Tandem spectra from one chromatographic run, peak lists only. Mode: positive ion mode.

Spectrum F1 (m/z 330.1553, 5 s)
120.102/60; 145.117/259; 186.008/1000; 186.843/70; 207.129/88; 211.054/174; 232.059/64; 238.166/63; 244.912/287; 247.845/90; 248.995/123; 253.133/77; 258.049/193; 266.981/69; 270.144/160; 270.947/229; 272.051/186; 287.000/63; 288.095/76; 294.019/111; 312.196/398; 313.132/248.

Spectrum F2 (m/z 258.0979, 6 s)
109.081/124; 124.021/26; 134.039/68; 153.103/27; 155.163/28; 186.153/45; 197.086/43; 199.001/152; 199.964/252; 201.171/43; 210.212/75; 212.954/36; 213.988/84; 216.103/208; 222.810/29; 235.161/112; 239.214/81; 240.223/487; 241.150/1000.

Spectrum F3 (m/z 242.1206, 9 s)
81.083/165; 83.027/35; 108.952/24; 141.152/110; 141.943/36; 157.188/54; 170.178/39; 174.949/52; 180.142/54; 180.989/117; 182.132/583; 183.161/76; 185.076/118; 196.159/406; 198.159/382; 198.918/75; 199.952/240; 206.201/173; 207.195/91; 212.939/28; 224.193/1000; 225.194/676.

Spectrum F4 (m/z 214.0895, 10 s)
117.085/89; 131.057/103; 151.049/93; 158.092/526; 161.018/46; 169.162/185; 173.027/242; 174.070/125; 177.206/82; 179.185/102; 186.211/336; 195.075/207; 196.029/828; 197.168/1000.

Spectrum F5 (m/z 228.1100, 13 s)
124.027/28; 141.088/32; 142.165/42; 149.095/68; 155.100/102; 164.995/206; 166.126/109; 167.061/57; 168.076/48; 169.142/58; 171.121/26; 172.952/31; 175.195/253; 182.230/70; 185.997/106; 187.038/46; 193.124/749; 200.068/69; 203.128/25; 205.088/56; 210.128/1000; 211.224/718.

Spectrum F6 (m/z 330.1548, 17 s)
145.077/369; 186.010/1000; 186.980/191; 207.096/215; 211.135/143; 213.161/133; 238.092/158; 244.997/546; 248.049/159; 252.114/83; 255.071/121; 256.204/141; 258.124/284; 258.979/93; 269.975/212; 272.227/194; 272.888/99; 285.942/110; 288.074/122; 293.797/97; 312.036/683; 313.058/331.

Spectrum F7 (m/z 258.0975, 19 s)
82.975/123; 108.089/94; 128.065/151; 139.015/251; 157.961/141; 170.957/119; 179.989/114; 180.980/97; 183.230/338; 184.963/305; 186.140/686; 198.169/337; 198.943/173; 200.037/563; 201.187/105; 212.066/389; 214.144/121; 217.868/220; 219.111/188; 225.287/125; 240.174/1000; 241.169/756.

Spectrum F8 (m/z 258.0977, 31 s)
83.089/45; 96.997/35; 120.085/34; 124.151/17; 168.101/106; 171.127/46; 186.199/122; 195.191/43; 198.096/70; 199.142/76; 199.960/27; 214.907/77; 216.032/59; 216.931/86; 220.217/139; 221.108/16; 222.100/44; 225.877/12; 239.971/505; 241.253/662; 258.100/1000.

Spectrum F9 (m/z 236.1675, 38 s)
56.066/24; 104.119/1000; 159.141/67; 171.097/142; 176.159/19; 178.170/11; 189.127/12; 194.985/13; 218.162/133; 219.210/13; 227.275/14.

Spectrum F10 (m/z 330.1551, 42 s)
137.091/160; 145.081/126; 186.071/1000; 187.044/71; 207.137/144; 211.072/263; 213.255/88; 215.996/114; 237.257/76; 245.007/428; 248.087/65; 257.186/88; 258.104/359; 266.249/66; 270.216/169; 270.929/141; 272.089/246; 292.854/106; 293.976/213; 311.048/119; 312.128/337; 313.041/706.

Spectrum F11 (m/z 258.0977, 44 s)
112.095/67; 123.032/67; 136.049/32; 156.157/58; 159.197/219; 163.011/71; 172.798/56; 183.153/227; 190.139/44; 198.018/160; 198.940/190; 199.979/168; 201.131/278; 214.096/42; 216.073/136; 216.980/174; 219.072/73; 226.029/49; 230.231/112; 233.039/40; 240.017/1000; 241.213/464.

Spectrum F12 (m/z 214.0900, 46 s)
81.073/29; 115.085/105; 135.091/49; 138.141/185; 142.098/312; 143.045/48; 154.002/195; 155.157/338; 156.149/33; 158.087/276; 159.150/48; 170.205/99; 173.051/498; 196.150/1000.

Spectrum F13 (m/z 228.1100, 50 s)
68.953/40; 86.071/45; 107.974/37; 115.073/18; 133.179/113; 165.030/466; 167.129/37; 168.054/91; 169.082/178; 174.966/190; 182.135/35; 185.152/114; 186.977/109; 188.086/39; 193.128/729; 197.124/83; 200.212/21; 210.234/551; 211.126/1000.

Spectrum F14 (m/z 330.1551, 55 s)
145.109/52; 186.092/125; 207.095/21; 211.038/52; 238.287/20; 245.017/71; 249.066/17; 253.212/29; 253.974/22; 255.100/15; 256.231/22; 257.954/49; 269.958/55; 271.065/20; 272.081/18; 288.160/21; 289.891/15; 294.053/19; 295.171/15; 312.188/87; 313.106/65; 330.153/1000.

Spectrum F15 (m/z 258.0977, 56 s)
82.993/112; 84.113/179; 129.008/277; 145.073/118; 158.895/124; 163.128/115; 167.985/270; 179.065/104; 188.191/209; 196.147/278; 198.013/510; 199.112/147; 201.159/522; 202.049/141; 212.074/135; 214.082/435; 215.001/184; 216.990/930; 230.276/182; 239.192/252; 240.118/967; 241.029/1000.

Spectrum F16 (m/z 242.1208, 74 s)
57.921/113; 80.959/58; 110.102/79; 122.136/61; 144.095/248; 156.985/82; 158.150/182; 161.021/101; 177.137/170; 182.086/583; 188.174/33; 197.048/49; 198.075/135; 200.144/114; 200.937/45; 206.238/282; 210.035/49; 213.963/257; 214.971/68; 224.162/1000; 225.075/583.

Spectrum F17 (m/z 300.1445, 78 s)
93.109/88; 106.108/76; 106.971/88; 108.083/78; 110.069/77; 142.099/90; 194.054/63; 199.030/106; 204.899/102; 212.874/77; 225.228/141; 228.022/115; 232.126/88; 239.998/140; 240.940/230; 241.890/96; 243.204/170; 245.195/75; 258.149/118; 265.231/77; 282.113/1000; 283.173/907.

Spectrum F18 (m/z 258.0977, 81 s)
108.015/97; 131.111/48; 132.163/53; 137.181/52; 156.096/102; 158.096/58; 161.169/70; 169.114/58; 174.085/86; 176.154/223; 179.181/77; 186.013/300; 197.922/343; 199.042/100; 201.030/96; 204.168/107; 212.129/139; 214.957/127; 221.968/173; 240.058/943; 241.043/1000; 242.063/58.

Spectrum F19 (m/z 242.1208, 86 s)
80.994/372; 111.091/62; 157.073/64; 181.180/327; 182.023/181; 184.150/126; 189.227/73; 196.203/122; 197.856/191; 199.089/91; 200.042/217; 214.232/131; 218.756/52; 224.227/1000; 225.057/332.

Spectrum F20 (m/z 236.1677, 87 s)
55.984/21; 104.040/1000; 159.119/78; 171.164/103; 176.094/27; 178.195/18; 194.055/22; 200.061/11; 208.226/10; 218.179/192; 219.000/20.

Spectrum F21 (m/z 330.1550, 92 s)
186.147/1000; 207.134/319; 210.041/92; 211.061/154; 215.039/71; 240.175/75; 244.782/532; 245.889/100; 254.180/132; 256.167/86; 258.253/170; 270.184/637; 270.959/483; 272.005/312; 274.296/125; 284.120/118; 286.202/194; 295.114/108; 300.040/80; 311.152/74; 312.204/903; 313.135/802.

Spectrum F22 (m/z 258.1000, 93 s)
125.096/25; 148.114/40; 167.988/46; 172.101/26; 174.102/67; 186.041/131; 197.228/57; 197.909/26; 198.867/289; 199.913/199; 202.144/70; 213.126/129; 215.152/121; 216.230/173; 216.956/61; 220.932/119; 222.862/67; 226.069/89; 234.949/48; 237.977/35; 239.989/366; 241.096/1000.

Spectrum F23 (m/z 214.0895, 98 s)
57.919/70; 72.000/56; 80.926/81; 88.110/321; 129.159/232; 130.018/147; 132.010/144; 140.933/43; 144.192/132; 149.184/68; 154.063/57; 157.191/119; 157.957/83; 161.133/167; 168.060/72; 173.021/152; 177.091/144; 181.114/64; 186.188/49; 190.948/219; 196.137/1000; 197.158/305.

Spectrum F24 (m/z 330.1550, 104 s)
145.122/272; 186.036/708; 186.927/154; 207.197/231; 213.148/255; 220.275/113; 238.215/226; 244.823/549; 256.782/120; 258.113/116; 270.143/474; 270.840/270; 271.953/244; 272.932/165; 275.033/102; 284.315/130; 286.157/261; 287.145/183; 295.115/108; 311.265/337; 312.159/1000; 313.199/743.

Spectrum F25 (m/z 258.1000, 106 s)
96.915/82; 101.081/163; 126.166/92; 183.169/137; 186.036/188; 188.190/84; 189.217/33; 198.073/263; 199.053/152; 199.795/42; 201.229/50; 202.069/107; 212.173/113; 215.089/98; 216.044/199; 216.995/159; 217.994/47; 220.001/112; 222.010/74; 230.202/88; 240.021/1000; 241.129/724.

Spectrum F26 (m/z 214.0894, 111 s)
58.014/59; 69.996/42; 73.024/119; 83.067/127; 88.107/151; 109.136/192; 122.113/157; 155.195/165; 155.975/148; 156.893/91; 172.090/174; 173.021/184; 175.098/64; 178.200/143; 179.034/630; 196.187/1000; 197.079/493.

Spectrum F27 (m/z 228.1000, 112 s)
96.024/50; 102.075/36; 124.125/40; 141.026/135; 142.122/64; 151.070/126; 152.999/150; 165.005/288; 166.213/40; 169.009/40; 170.209/195; 171.851/45; 175.136/422; 182.180/186; 183.087/44; 185.084/81; 186.135/51; 187.012/241; 193.219/909; 200.065/181; 210.027/841; 211.122/1000.

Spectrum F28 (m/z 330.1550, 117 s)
145.032/240; 186.002/1000; 187.112/149; 207.242/131; 210.951/150; 237.285/103; 238.277/123; 244.961/445; 254.032/225; 256.250/217; 258.134/224; 259.217/97; 270.215/384; 271.096/345; 272.187/279; 273.061/111; 286.199/104; 287.725/180; 288.969/228; 295.124/143; 312.336/362; 313.151/356.

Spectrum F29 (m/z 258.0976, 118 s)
109.141/35; 126.113/111; 148.170/63; 151.191/50; 168.131/37; 172.181/85; 173.124/322; 185.211/101; 186.202/39; 198.032/112; 199.123/68; 199.998/128; 202.037/176; 213.941/93; 215.066/171; 217.067/329; 219.013/50; 220.220/104; 223.279/39; 240.156/1000; 241.159/972; 253.165/90.

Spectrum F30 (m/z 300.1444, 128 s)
142.989/107; 156.092/64; 160.203/78; 180.949/290; 196.152/103; 200.165/232; 212.268/64; 240.194/120; 241.070/543; 254.268/83; 256.262/64; 256.914/71; 259.052/132; 269.242/86; 282.097/1000; 283.176/993; 283.976/99.

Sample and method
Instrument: LTQ Velos ETD
Sample: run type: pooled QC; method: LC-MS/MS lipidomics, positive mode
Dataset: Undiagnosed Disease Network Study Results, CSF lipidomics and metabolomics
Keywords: metabolomics, lipidomics, rare disease, cerebrospinal fluid, undiagnosed diseases
Repository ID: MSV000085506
